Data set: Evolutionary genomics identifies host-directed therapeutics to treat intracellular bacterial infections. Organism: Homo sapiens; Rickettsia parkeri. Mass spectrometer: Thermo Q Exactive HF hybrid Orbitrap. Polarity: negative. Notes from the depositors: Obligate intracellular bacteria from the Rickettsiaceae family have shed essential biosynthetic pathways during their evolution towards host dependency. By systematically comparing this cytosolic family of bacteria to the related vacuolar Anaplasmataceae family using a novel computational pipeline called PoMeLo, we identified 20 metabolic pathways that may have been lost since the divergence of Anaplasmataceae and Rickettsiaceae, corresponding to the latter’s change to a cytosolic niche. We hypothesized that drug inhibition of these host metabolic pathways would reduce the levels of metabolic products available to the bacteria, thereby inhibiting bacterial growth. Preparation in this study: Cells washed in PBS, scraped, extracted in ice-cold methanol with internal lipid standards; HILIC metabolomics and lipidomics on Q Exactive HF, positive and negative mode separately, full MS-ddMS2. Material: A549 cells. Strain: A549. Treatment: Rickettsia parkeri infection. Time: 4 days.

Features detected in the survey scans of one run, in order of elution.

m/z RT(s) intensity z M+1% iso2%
255.822 22 2.4e6 - - -
257.819 23 2.3e6 - - -
243.899 23 3.8e6 - - -
273.827 23 2.6e6 - - -
275.824 23 2.5e6 - - -
298.943 25 9.5e7 1 4 5
435.957 25 2.7e6 1 10 10
325.184 25 2.0e6 1 26 -
311.168 25 1.8e6 1 21 -
339.199 25 1.8e6 1 15 -
255.233 25 4.5e6 1 16 -
305.023 26 2.3e7 1 9 -
391.288 26 2.1e7 1 24 -
291.007 26 1.9e7 1 8 -
358.995 26 1.8e7 - - -
440.998 26 1.4e7 - - -
377.273 26 8.5e6 - - -
276.991 26 7.1e6 - - -
426.982 26 5.8e6 1 7 -
223.019 26 5.7e6 - - -
508.985 26 5.3e6 1 14 -
687.007 26 4.9e6 - - -
590.989 26 4.8e6 - - -
344.979 26 4.5e6 - - -
701.023 26 4.5e6 - - -
375.274 26 3.7e6 - - -
672.992 26 3.3e6 - - -
333.155 26 2.2e6 - - -
242.176 28 2.6e6 1 18 -
293.176 32 3.2e6 1 20 2
329.085 35 3.6e6 1 20 5
339.265 37 1.8e7 1 20 2
402.261 37 3.0e6 1 21 4
277.181 41 9.0e6 1 20 2
265.148 42 1.5e7 1 13 4
297.153 42 1.9e6 1 18 6
309.174 50 1.8e6 - - -
311.169 50 5.4e6 1 20 2
293.179 60 5.0e6 1 15 5
325.184 60 4.8e6 1 21 4
